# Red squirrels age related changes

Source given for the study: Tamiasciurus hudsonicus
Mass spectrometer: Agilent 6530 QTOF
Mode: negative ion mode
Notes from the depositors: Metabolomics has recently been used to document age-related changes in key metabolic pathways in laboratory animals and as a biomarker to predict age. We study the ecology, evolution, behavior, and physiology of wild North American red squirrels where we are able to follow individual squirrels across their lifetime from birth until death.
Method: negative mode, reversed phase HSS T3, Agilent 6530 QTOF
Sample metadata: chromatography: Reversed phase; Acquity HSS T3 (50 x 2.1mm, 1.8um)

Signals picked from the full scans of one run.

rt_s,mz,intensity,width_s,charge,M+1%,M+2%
1066,456.201,8.6e3,5,1,29,6
1066,469.227,2.0e3,16,-,-,-
1066,679.264,1.5e3,6,1,49,-
1067,309.173,4.0e3,5,-,-,-
1067,242.949,1.6e3,4,-,-,-
1067,288.622,1.4e3,5,-,-,-
1070,243.160,2.4e3,5,-,-,-
1070,293.176,6.5e3,5,1,17,-
1070,265.144,4.0e3,5,1,17,-
1071,465.249,1.0e4,5,1,32,-
1071,365.210,5.8e3,5,1,21,52
1071,369.182,3.0e3,3,-,-,-
1071,387.193,2.2e3,5,1,22,48
1071,398.217,1.8e3,5,-,-,-
1072,309.204,2.7e3,4,-,-,-
1072,454.099,1.7e3,5,-,-,-
1075,516.295,3.9e3,5,1,32,-
1075,255.159,2.0e3,7,-,-,-
1075,497.275,2.6e3,5,1,37,-
1075,506.266,1.8e3,5,-,-,-
1077,606.329,4.4e3,5,1,38,11
1077,302.660,1.9e3,6,2,52,-
1078,464.302,5.0e3,5,1,36,-
1078,375.217,1.5e3,9,1,30,-
1079,371.190,6.0e3,16,1,23,-
1079,279.866,1.6e3,23,-,-,-
1081,399.221,8.7e3,16,1,27,11
1081,369.226,5.0e3,5,1,22,-
1081,495.260,1.7e3,6,-,-,-
1082,531.310,4.1e3,5,1,36,40
1082,253.145,2.7e3,5,-,-,-
1083,269.840,1.5e3,40,-,-,-
1084,242.949,2.1e3,17,-,-,-
1084,267.848,1.6e3,43,-,-,-
1084,257.819,2.3e3,27,-,-,-
1084,513.270,2.0e3,7,-,-,-
1087,313.120,4.7e3,5,1,18,-
1087,353.233,2.6e3,5,-,-,-
1087,525.343,2.4e3,4,1,29,-
1087,446.290,1.5e3,5,1,36,-
1087,243.160,2.6e3,5,-,-,-
1087,365.209,1.6e3,4,-,-,-
1087,233.862,1.6e3,52,-,-,-
1090,321.147,3.7e3,14,1,23,-
1091,366.901,3.0e3,23,1,22,-
1092,365.209,3.8e3,4,1,18,50
1092,397.219,3.5e3,6,1,22,-
1092,387.196,1.6e3,7,-,-,-
1093,455.228,7.3e3,5,1,27,-
1094,368.897,3.1e3,23,-,-,-
1095,533.238,1.5e3,4,1,39,-
1095,385.237,4.5e3,6,1,32,-
1096,163.897,1.9e3,123,-,-,-
1097,248.960,1.5e3,23,-,-,-
1098,213.149,8.0e3,5,1,16,-
1098,255.160,5.9e3,5,1,15,-
1098,471.240,1.7e3,13,-,-,-
1101,412.966,1.7e3,16,-,-,-
1102,541.338,5.7e3,5,1,34,-
1102,531.310,2.5e3,5,1,29,39
1104,539.250,8.8e3,6,1,30,-
1104,537.328,1.9e3,5,1,29,-
1105,370.178,3.4e3,24,-,-,-
1105,583.311,3.1e3,5,1,42,-
1106,599.252,3.8e3,4,1,40,-
1106,371.179,1.6e3,16,-,-,-
1106,357.206,1.4e3,5,-,-,-
1108,242.949,1.6e3,14,-,-,-
1109,415.215,2.0e3,17,-,-,-
1110,653.224,1.5e3,5,1,39,-
1111,213.149,3.4e3,5,1,14,-
1112,301.119,2.6e3,5,1,14,-
1114,300.200,3.4e3,4,-,-,-
1114,237.149,1.7e3,4,-,-,-
1115,514.285,9.0e3,8,1,34,11
1115,449.172,1.6e3,4,1,46,-
1115,459.202,2.8e3,5,1,30,-
1115,449.167,1.6e3,5,1,46,-
1116,447.134,9.5e3,9,1,22,-
1116,567.317,2.7e3,5,1,34,-
1116,511.257,2.2e3,14,1,36,-
1116,283.111,1.7e3,11,-,-,-
1117,288.620,2.2e3,27,2,40,-
1118,248.961,1.5e3,43,-,-,-
1118,334.210,1.6e3,19,-,-,-
1120,255.823,1.8e3,11,-,-,-
1120,333.207,7.0e3,18,-,-,-
1120,242.950,1.6e3,4,-,-,-
1121,321.148,3.4e3,17,-,-,-
1121,427.215,2.5e3,18,-,-,-
1121,215.164,1.5e3,6,-,-,-
1123,565.301,7.8e3,5,1,34,-
1123,265.852,1.4e3,22,-,-,-
1124,255.821,1.6e3,6,-,-,-
1125,242.946,2.1e3,13,-,-,-
1125,309.205,3.9e3,5,1,20,-
1126,541.339,5.4e3,5,1,32,-
1126,531.308,2.1e3,5,1,26,46
1127,407.279,1.8e3,5,1,32,-
1127,581.241,7.4e3,5,1,44,13
